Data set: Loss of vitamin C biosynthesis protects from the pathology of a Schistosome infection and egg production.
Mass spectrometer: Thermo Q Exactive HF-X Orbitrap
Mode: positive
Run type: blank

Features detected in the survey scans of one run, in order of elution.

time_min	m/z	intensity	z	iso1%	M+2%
1.25	324.201	9.6e5	-	-	-
1.25	260.185	8.8e5	-	-	-
1.27	204.123	1.4e6	-	-	-
1.27	258.278	1.4e6	-	-	-
1.27	300.216	1.4e6	-	-	-
1.27	94.065	1.3e6	-	-	-
1.27	215.127	1.3e6	-	-	-
1.27	470.295	1.3e6	-	-	-
1.27	274.200	1.2e6	-	-	-
1.27	260.148	1.1e6	-	-	-
1.27	152.107	1.1e6	-	-	-
1.27	221.117	1.0e6	-	-	-
1.27	84.044	9.9e5	-	-	-
1.27	371.046	9.9e5	-	-	-
1.27	272.257	7.9e5	-	-	-
1.27	174.148	6.7e5	-	-	-
1.27	141.127	5.7e5	-	-	-
1.27	276.180	5.5e5	-	-	-
1.29	204.101	1.4e6	-	-	-
1.29	184.073	1.3e6	-	-	-
1.29	165.078	1.2e6	-	-	-
1.29	371.226	8.8e5	-	-	-
1.29	245.174	8.3e5	-	-	-
1.29	342.336	7.8e5	-	-	-
1.29	218.174	7.6e5	-	-	-
1.31	300.201	1.5e6	-	-	-
1.31	494.323	1.4e6	-	-	-
1.31	114.037	1.3e6	-	-	-
1.31	256.175	1.1e6	-	-	-
1.31	694.463	8.0e5	-	-	-
1.31	482.323	6.3e5	-	-	-
1.32	112.075	1.2e6	-	-	-
1.32	518.320	1.1e6	-	-	-
1.32	266.172	9.7e5	-	-	-
1.32	229.154	6.8e5	-	-	-
1.32	168.123	5.8e5	-	-	-
1.32	215.139	4.9e5	-	-	-
1.32	199.169	3.2e5	-	-	-
1.32	191.142	3.0e5	-	-	-
1.34	188.128	1.2e6	-	-	-
